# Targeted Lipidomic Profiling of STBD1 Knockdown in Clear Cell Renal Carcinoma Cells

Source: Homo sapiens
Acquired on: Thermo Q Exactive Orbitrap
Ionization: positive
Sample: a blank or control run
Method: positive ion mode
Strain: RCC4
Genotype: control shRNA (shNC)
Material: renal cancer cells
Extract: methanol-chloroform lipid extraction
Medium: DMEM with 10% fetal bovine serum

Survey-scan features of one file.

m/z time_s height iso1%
202.1072 391 2.5e4 -
469.3935 391 2.4e4 -
281.2111 391 2.4e4 -
300.2533 391 2.4e4 -
218.1539 391 2.3e4 -
383.2794 391 2.3e4 -
279.0932 391 2.1e4 -
208.1331 391 2.1e4 -
280.1629 391 2.1e4 -
541.4506 391 1.9e4 -
257.1746 391 1.9e4 -
261.2211 391 1.8e4 -
328.2473 391 1.7e4 -
492.3238 393 3.6e5 32
385.2736 393 2.0e5 42
578.5119 393 1.3e5 32
838.5593 393 1.2e5 48
498.4880 393 1.0e5 -
843.5155 393 9.9e4 34
419.2345 393 9.5e4 -
576.4189 393 9.0e4 30
535.3549 393 8.1e4 -
1400.7671 393 6.2e4 96
235.2055 393 6.1e4 -
1339.7934 393 4.1e4 -
280.8899 393 3.4e4 -
209.1171 393 2.8e4 -
571.4614 393 2.6e4 -
234.1487 393 2.4e4 -
280.2635 393 2.2e4 -
222.1488 393 2.0e4 -
294.2422 393 1.9e4 -
290.2113 393 1.8e4 -
237.1484 393 1.8e4 -
249.2212 393 1.7e4 -
1378.7842 394 2.7e5 74
339.2894 394 2.5e5 21
553.3422 394 1.8e5 -
575.3970 394 8.4e4 -
562.4018 394 7.6e4 -
497.2793 394 7.3e4 -
821.5336 394 6.8e4 51
865.4976 394 5.5e4 62
819.2882 394 3.3e4 -
459.2495 398 2.0e4 -
414.4308 399 3.0e4 -
717.5550 399 2.6e4 -
1153.7228 401 2.8e5 66
1175.7046 401 1.9e5 61
1197.6869 401 8.8e4 69
700.5735 401 8.2e4 39
520.5098 401 8.1e4 40
634.4833 401 6.0e4 41
682.5626 401 5.1e4 52
1135.7119 401 4.6e4 55
538.5207 401 2.2e4 -
862.6265 401 2.2e4 -
1191.6709 401 1.9e4 -
608.4661 402 6.4e4 40
311.2580 402 3.4e4 -
803.5238 406 5.8e4 47
442.3546 408 2.4e5 27
785.5129 408 2.7e4 -
1022.6627 408 1.8e4 -
600.5573 409 9.0e4 42
622.5394 409 4.6e4 -
623.5048 409 2.8e4 -
449.3609 409 2.6e4 -
697.5263 411 9.9e4 40
1112.5962 411 7.7e4 77
614.5030 411 6.8e4 42
1182.6763 411 2.8e4 92
765.5139 411 2.3e4 -
636.4820 411 2.1e4 -
566.4189 413 5.0e4 32
801.5999 413 3.4e4 -
1196.6909 413 2.7e4 -
834.5951 413 2.5e4 55
856.5760 413 1.9e4 -
366.3733 414 7.3e4 -
340.3577 414 4.7e4 -
563.5493 414 3.8e4 -
469.3292 414 2.2e4 -
387.2894 414 1.9e4 -
778.5394 416 4.9e4 44
649.5197 416 4.8e4 49
909.5500 416 2.5e4 -
804.6109 416 2.3e4 49
931.5316 416 2.2e4 -
926.5763 416 2.0e4 64
1358.8187 417 8.9e4 74
1380.8015 417 4.5e4 67
304.2999 417 3.3e4 -
549.4884 419 5.1e4 39
750.5646 419 3.8e4 -
368.3525 421 1.5e5 -
700.4893 421 1.1e5 47
640.5157 421 7.9e4 60
768.4768 421 3.8e4 38
497.5409 421 3.5e4 -
449.1153 421 1.8e4 -
585.5933 421 1.7e4 -
723.5418 422 1.9e5 45
567.5830 422 1.3e5 42
429.0892 422 9.3e4 32
791.5294 422 3.5e4 -
466.1416 422 2.4e4 -
363.2894 422 1.8e4 -
464.4468 424 3.1e5 46
482.4574 424 1.1e5 49
1155.7374 424 5.6e4 72
1177.7197 424 5.3e4 57
860.6100 424 3.2e4 -
520.4133 424 2.8e4 -
540.5357 424 2.5e4 -
854.5697 424 2.4e4 -
882.5920 424 2.4e4 -
1199.7022 424 2.0e4 76
267.2319 424 1.9e4 -
355.2481 424 1.8e4 -
599.5042 427 1.1e5 43
876.5608 427 4.0e4 -
684.4839 427 3.4e4 -
903.4977 427 3.2e4 66
805.5585 427 2.9e4 -
857.5157 429 3.3e4 -
801.5983 430 8.1e4 62
835.5329 430 3.7e4 -
664.4579 430 2.1e4 -
907.5312 432 2.6e5 47
885.5495 432 2.1e5 46
352.1083 432 2.0e5 13
929.5138 432 1.5e5 50
700.5188 432 1.1e5 33
438.5038 432 1.0e5 -
575.5038 432 9.9e4 45
657.6509 432 7.3e4 -
804.5547 432 5.7e4 -
628.5000 432 3.8e4 -
495.5255 432 3.8e4 -
527.4351 432 3.8e4 -
776.5798 432 3.6e4 -
264.1956 432 3.5e4 -
432.2380 432 3.4e4 -
614.4096 432 3.3e4 -
304.2998 432 3.2e4 -
880.5845 432 3.0e4 -
296.2301 432 2.4e4 -
207.1743 432 2.2e4 -
285.1696 432 2.2e4 -
220.2057 432 2.1e4 -
214.2527 432 2.0e4 -
406.2542 432 1.9e4 -
225.1848 432 1.9e4 -
421.3525 432 1.8e4 -
335.9783 432 1.7e4 -
902.5762 434 2.2e5 45
874.5571 434 1.6e5 47
726.5047 434 1.2e5 33
754.5364 434 9.1e4 58
556.5118 434 6.7e4 -
567.5829 434 6.2e4 -
997.4986 434 5.3e4 -
468.3900 434 4.9e4 -
550.4605 434 4.4e4 -
337.2737 434 3.4e4 -
794.4931 434 3.0e4 -
221.1535 434 2.9e4 -
659.5117 434 2.8e4 -
340.2925 434 2.7e4 -
502.3751 434 2.6e4 -
307.1901 434 2.6e4 -
990.1868 434 2.6e4 -
243.9416 434 2.5e4 -
273.1849 434 2.4e4 -
261.1309 434 2.4e4 -
221.1900 434 2.3e4 -
252.2320 434 2.0e4 -
369.2986 434 1.9e4 -
316.8700 434 1.9e4 -
263.2007 434 1.9e4 -
269.1746 434 1.9e4 -
305.9122 434 1.7e4 -
275.2006 434 1.7e4 -
796.5645 435 1.1e5 56
528.4983 435 6.5e4 -
651.5348 435 6.2e4 -
475.2975 435 5.3e4 -
717.4252 435 5.1e4 -
227.1274 435 5.0e4 -
738.5650 435 3.5e4 -
237.2212 435 3.4e4 -
233.1899 435 3.3e4 -
283.2630 435 3.2e4 -
330.2634 435 3.2e4 -
852.5588 435 2.7e4 -
610.1846 435 2.6e4 -
233.1533 435 2.5e4 -
227.1640 435 2.5e4 -
265.0034 435 2.3e4 -
292.2268 435 2.2e4 -
291.1943 435 2.2e4 -
206.1904 435 2.2e4 -
218.1539 435 1.9e4 -
304.8959 435 1.9e4 -
313.2010 435 1.9e4 -
226.1437 435 1.9e4 -
207.1379 435 1.8e4 -
686.2026 435 1.7e4 -
681.4722 437 2.8e5 41
694.5229 437 2.2e5 32
703.4548 437 2.1e5 55
782.5934 437 1.7e5 54
768.5778 437 1.7e5 61
547.4001 437 1.6e5 38
719.4288 437 1.2e5 -
511.5040 437 1.0e5 -
739.5256 437 1.0e5 -
672.5418 437 9.8e4 -
725.5113 437 6.5e4 -
413.3256 437 5.1e4 -
712.5155 437 3.5e4 -
325.2735 437 2.5e4 -
344.2279 437 2.5e4 -
322.8869 437 1.8e4 -
677.5596 438 2.4e5 38
699.5404 438 5.3e4 -
453.1678 438 3.4e4 -
967.6740 438 3.1e4 93
762.5083 438 1.8e4 -
707.3833 440 1.1e5 57
1159.6863 440 5.5e4 -
549.4880 440 3.1e4 39
414.2697 440 1.9e4 -
928.5607 442 1.6e5 78
942.5772 442 1.5e5 63
613.6249 442 1.3e5 41
863.4390 442 1.3e5 60
899.5095 442 1.2e5 67
573.3100 442 1.0e5 36
601.5199 442 7.5e4 47
885.4944 442 6.3e4 -
914.5458 442 6.2e4 59
879.4124 442 3.3e4 75
841.4562 442 3.1e4 46
946.1629 442 2.5e4 70
861.5491 442 2.1e4 -
878.5756 442 2.0e4 -
728.5220 442 1.9e4 -
498.9014 442 1.6e4 -
905.5151 443 2.1e4 -
804.6103 443 1.7e4 -
753.5246 445 2.3e4 -
539.5236 445 1.6e4 -
810.5292 447 1.7e4 -
720.5391 448 1.5e5 51
698.5573 448 6.7e4 -
680.5466 448 3.5e4 -
482.5300 448 2.7e4 -
738.6475 448 2.4e4 41
689.5600 450 3.8e5 41
496.5093 450 2.4e5 32
625.5198 450 1.3e5 45
711.5418 450 7.6e4 36
703.5750 450 5.1e4 39
907.5319 450 4.6e4 55
885.5494 450 3.3e4 -
902.5764 450 3.2e4 54
923.6472 450 3.1e4 103
929.5152 450 3.0e4 55
945.6608 450 2.8e4 -
368.3891 450 2.6e4 -
385.2738 450 2.5e4 -
760.5146 450 2.2e4 -
852.5598 451 2.9e5 47
830.5775 451 2.2e5 43
874.5415 451 2.1e5 45
847.6045 451 1.6e5 56
569.5418 451 6.4e4 -
942.5297 451 5.8e4 50
681.3644 451 4.2e4 47
850.2519 451 3.5e4 -
408.3691 451 3.4e4 -
851.2530 451 3.2e4 83
809.6844 451 2.9e4 -
768.4682 451 2.6e4 -
868.5263 451 2.4e4 -
782.4884 451 2.4e4 -
932.4977 451 2.3e4 -
1010.5157 451 2.2e4 -
936.5119 451 2.1e4 -
792.5543 451 2.1e4 -
473.2653 451 1.8e4 -
698.3909 453 2.7e4 41
563.5040 453 1.9e4 -
628.5881 455 9.1e4 40
650.5702 455 2.9e4 28
883.5320 455 2.8e4 -
901.6347 456 3.1e4 121
1340.8991 456 3.0e4 129
856.5866 456 2.5e4 -
692.5230 458 1.6e5 36
714.5047 458 2.1e4 -
525.4988 460 5.9e4 -
771.5150 460 5.5e4 57
749.5332 460 5.3e4 69
485.5060 460 3.8e4 -
870.5240 460 2.9e4 -
313.2736 461 2.3e5 20
627.5351 461 1.6e5 60
802.5363 461 1.1e5 59
1215.7692 461 7.2e4 88
909.5468 461 7.2e4 -
904.5898 461 6.5e4 -
793.4975 461 5.5e4 57
887.5647 461 5.2e4 -
589.5196 461 4.7e4 -
362.9264 461 4.4e4 -
1210.8141 461 4.1e4 -
931.5280 461 4.0e4 -
879.6211 461 3.8e4 128
724.6313 461 3.6e4 -
766.5614 461 3.6e4 -
736.5850 461 3.1e4 -
871.5299 461 2.8e4 -
239.2004 461 2.5e4 -
688.4921 461 1.9e4 -
482.8558 461 1.9e4 -
430.9142 463 5.1e4 -
1384.8328 463 4.3e4 -
413.3258 463 3.7e4 -
377.3261 463 3.5e4 -
280.2350 463 3.1e4 -
719.5702 463 2.6e4 -
1407.8191 463 2.6e4 -
615.4871 463 2.5e4 -
261.2212 463 2.3e4 -
410.8566 463 2.2e4 -
284.8702 463 2.2e4 -
225.1846 463 2.2e4 -
271.1539 463 2.0e4 -
446.2538 463 1.8e4 -
325.2373 463 1.6e4 -
719.4284 464 3.7e5 51
547.3995 464 2.1e5 28
777.5376 464 1.7e5 -
664.5277 464 1.1e5 33
696.5384 464 7.9e4 -
810.5294 464 5.8e4 -
674.5566 464 5.4e4 -
255.2316 464 5.0e4 -
352.2462 464 3.9e4 -
561.3783 464 3.4e4 -
395.9066 464 3.3e4 -
263.2367 464 2.7e4 -
808.5094 464 2.7e4 -
342.3086 464 2.5e4 -
1065.7046 464 2.3e4 -
353.2680 464 2.3e4 -
211.1327 464 2.2e4 -
295.9565 464 2.2e4 -
253.1797 464 1.9e4 -
206.1539 464 1.7e4 -
316.2482 464 1.7e4 -
388.2544 464 1.7e4 -
1226.8094 466 2.6e5 94
1247.7385 466 1.8e5 75
799.5193 466 1.1e5 39
396.4198 466 8.2e4 -
606.5434 466 6.7e4 -
758.5613 466 6.4e4 -
821.5015 466 5.9e4 -
857.6088 466 4.5e4 79
383.2793 466 1.7e4 -
1231.7640 468 2.0e5 82
819.5126 468 8.8e4 -
798.5337 468 4.7e4 -
887.5015 468 2.4e4 -
520.5092 469 8.7e4 42
1006.6688 469 7.7e4 -
554.5872 471 3.7e4 -
929.4614 471 2.9e4 -
243.1226 471 2.7e4 -
594.5255 471 1.9e4 -
229.1071 471 1.8e4 -
611.1859 471 1.7e4 -
718.5384 473 3.3e5 48
757.5590 473 2.7e5 -
693.6006 473 2.6e5 43
778.5369 473 2.1e5 37
675.5897 473 1.7e5 -
714.5764 473 1.7e5 -
801.6342 473 6.3e4 -
835.5929 473 6.2e4 -
741.5230 473 6.0e4 -
906.4832 473 3.6e4 -
733.5593 473 3.4e4 -
228.1049 473 2.8e4 -
832.5176 473 2.5e4 -
846.5245 473 2.5e4 -
